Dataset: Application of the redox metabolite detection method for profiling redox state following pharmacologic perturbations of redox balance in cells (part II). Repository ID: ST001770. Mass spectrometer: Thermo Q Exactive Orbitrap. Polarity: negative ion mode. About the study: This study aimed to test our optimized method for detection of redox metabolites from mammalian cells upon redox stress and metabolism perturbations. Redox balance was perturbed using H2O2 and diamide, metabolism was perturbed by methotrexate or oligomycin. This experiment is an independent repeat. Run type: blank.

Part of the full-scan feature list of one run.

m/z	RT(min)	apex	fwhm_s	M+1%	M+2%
279.233	16.94	2.3e5	6	-	-
328.925	16.94	8.0e4	300	24	-
96.977	17.01	3.3e4	42	-	-
73.029	17.05	3.4e5	11	-	-
80.965	17.05	1.6e5	55	-	-
111.009	17.08	5.1e4	155	-	-
152.984	17.08	3.3e4	127	-	-
166.054	17.12	4.2e5	68	-	-
94.981	17.16	8.9e5	11	-	-
154.960	17.23	7.0e4	195	-	-
73.030	17.27	3.8e5	24	3	-
90.971	17.27	3.1e5	68	-	-
276.901	17.27	3.8e4	42	-	-
314.886	17.30	4.1e4	33	-	-
168.961	17.30	4.1e4	142	-	-
248.928	17.30	3.7e4	18	-	-
143.108	17.37	5.9e5	74	-	-
91.022	17.37	5.3e5	33	-	-
115.076	17.37	3.1e5	33	-	-
354.879	17.37	3.9e4	23	-	-
94.981	17.41	8.5e5	26	-	-
128.035	17.41	4.1e5	39	-	-
89.024	17.41	2.2e5	164	-	-
306.898	17.45	3.1e4	6	-	-
91.022	17.52	4.5e5	13	-	-
172.971	17.52	1.1e5	234	-	-
94.993	17.56	3.2e5	66	-	-
250.948	17.56	1.3e5	195	-	-
115.076	17.63	2.8e5	9	-	-
96.977	17.63	3.2e4	35	-	-
140.966	17.67	1.7e5	92	-	-
121.030	17.78	4.4e5	15	-	-
166.054	17.81	3.9e5	105	-	-
254.919	17.81	1.1e5	194	-	-
94.981	17.85	8.4e5	24	-	-
73.030	17.85	5.0e5	33	-	-
128.035	17.89	3.5e5	11	-	-
96.978	17.89	3.6e4	22	-	-
121.030	17.92	4.7e5	9	-	-
94.993	17.92	3.2e5	24	-	-
91.022	17.96	4.7e5	18	-	-
115.076	17.96	3.1e5	35	-	-
80.965	17.96	1.5e5	55	-	-
100.986	18.14	3.1e5	125	-	-
94.981	18.21	7.6e5	13	-	-
94.993	18.29	3.5e5	11	-	-
100.986	18.32	3.3e5	11	-	-
94.981	18.40	7.4e5	18	-	-
115.077	18.40	2.9e5	11	-	-
100.986	18.43	3.7e5	9	-	-
156.909	18.43	1.3e5	33	21	27
143.108	18.47	6.1e5	33	-	-
122.968	18.47	3.3e5	18	-	-
128.035	18.47	2.9e5	7	-	-
247.912	18.51	4.6e4	16	-	-
160.910	18.54	4.2e4	37	-	-
96.977	18.54	3.3e4	127	-	-
128.035	18.58	3.5e5	7	-	-
91.022	18.62	4.8e5	11	-	-
73.030	18.65	4.5e5	48	-	-
94.993	18.65	3.6e5	31	-	-
128.997	18.65	2.2e5	42	-	-
247.931	18.65	3.5e4	24	-	-
120.972	18.72	1.1e5	169	-	-
128.035	18.76	3.2e5	13	-	-
300.894	18.76	4.2e4	5	-	-
115.076	18.80	2.8e5	15	-	-
94.981	18.83	7.6e5	11	-	-
91.022	18.87	4.6e5	13	3	-
121.030	18.94	3.6e5	15	-	-
94.981	18.98	7.6e5	7	-	-
128.035	18.98	3.0e5	13	-	-
115.076	18.98	3.0e5	11	-	-
100.986	19.02	7.1e5	24	-	-
122.968	19.02	5.9e5	33	-	-
288.887	19.02	5.2e4	21	-	-
333.880	19.02	5.0e4	16	-	-
370.873	19.02	4.9e4	30	-	-
292.906	19.02	3.1e4	17	-	-
328.880	19.05	1.4e5	106	-	-
436.845	19.05	4.0e4	28	-	-
456.835	19.05	3.1e4	22	-	-
228.932	19.09	1.2e6	33	-	-
291.895	19.09	8.2e4	25	-	-
304.901	19.09	5.6e4	31	-	-
500.815	19.09	5.0e4	27	-	-
417.856	19.09	4.6e4	18	-	-
450.842	19.09	3.9e4	19	-	-
239.929	19.09	3.1e4	4	-	-
240.950	19.09	3.1e4	25	-	-
188.939	19.13	1.0e6	39	2	2
94.981	19.13	7.7e5	13	-	-
294.904	19.13	6.6e5	25	4	-
400.869	19.13	6.1e5	21	5	3
162.960	19.13	4.5e5	46	-	-
140.978	19.13	2.1e5	77	-	-
506.833	19.13	1.7e5	16	-	-
312.914	19.13	1.6e5	24	-	-
268.924	19.13	1.4e5	23	-	-
367.883	19.13	1.4e5	15	-	-
266.929	19.13	1.3e5	96	-	-
352.895	19.13	1.1e5	59	-	-
144.976	19.13	1.1e5	37	-	-
394.852	19.13	9.9e4	55	-	-
306.922	19.13	9.4e4	34	-	-
356.885	19.13	9.2e4	21	31	-
336.889	19.13	8.4e4	22	-	-
286.923	19.13	8.1e4	90	-	-
311.891	19.13	7.9e4	16	-	-
478.858	19.13	5.8e4	22	-	-
397.860	19.13	4.9e4	25	-	-
368.872	19.13	3.2e4	27	-	-
418.867	19.15	1.0e5	35	27	20
546.825	19.15	7.9e4	19	-	-
524.831	19.15	5.6e4	31	-	-
378.874	19.15	3.7e4	36	-	-
334.897	19.16	6.5e5	25	-	-
91.022	19.16	4.3e5	9	-	-
115.076	19.16	3.1e5	20	-	-
206.950	19.16	2.7e5	39	-	-
612.799	19.16	1.4e5	15	-	-
166.958	19.16	1.1e5	74	-	-
303.903	19.16	1.1e5	21	20	-
312.902	19.16	1.0e5	97	-	-
184.968	19.16	9.6e4	53	-	-
434.844	19.16	8.5e4	34	-	-
344.878	19.16	8.2e4	23	-	-
458.859	19.16	5.8e4	24	-	-
353.877	19.16	3.6e4	31	-	-
824.730	19.16	3.6e4	18	-	-
440.861	19.18	2.5e5	21	7	8
347.886	19.20	1.4e5	19	-	-
372.894	19.20	1.1e5	25	-	-
364.874	19.20	7.4e4	19	-	-
221.155	19.20	5.9e4	36	-	-
389.871	19.20	5.1e4	24	-	-
438.866	19.20	5.1e4	24	-	-
409.868	19.24	5.8e4	16	40	-
462.849	19.24	4.8e4	18	-	-
416.843	19.27	4.1e4	23	-	-
606.780	19.27	3.2e4	9	-	-
250.921	19.29	5.6e4	24	-	-
264.908	19.35	5.6e4	89	-	-
412.886	19.35	3.1e4	24	-	-
94.993	19.42	4.0e5	22	-	-
75.009	19.42	1.3e5	145	-	-
94.981	19.45	7.6e5	13	-	-
128.035	19.45	3.5e5	7	-	-
80.965	19.45	1.7e5	162	-	-
128.997	19.53	2.1e5	57	-	-
140.966	19.56	1.1e5	53	-	-
166.054	19.67	3.6e5	35	-	-
350.871	19.71	4.7e4	31	-	-
100.986	19.75	4.6e5	24	-	-
310.878	19.75	5.4e4	34	-	-
121.030	19.78	3.5e5	9	-	-
91.022	19.82	4.9e5	24	-	-
115.076	19.82	2.9e5	11	-	-
247.912	19.82	4.5e4	20	-	-
244.906	19.86	8.9e4	32	-	-
94.993	19.89	4.4e5	18	-	-
204.913	19.97	9.7e4	57	-	-
121.030	20.00	3.3e5	9	-	-
138.942	20.00	4.0e4	39	-	-
94.993	20.04	4.5e5	11	-	-
100.986	20.15	4.0e5	11	-	-
94.993	20.18	4.6e5	11	-	-
121.030	20.18	3.2e5	15	-	-
91.022	20.37	4.7e5	11	-	-
91.022	20.55	4.7e5	7	-	-
94.993	20.55	4.7e5	26	-	-
115.076	20.59	3.0e5	46	-	-
91.022	20.62	4.8e5	9	-	-
128.997	20.62	2.0e5	61	-	-
94.981	20.66	6.9e5	20	-	-
94.993	20.84	4.8e5	13	-	-
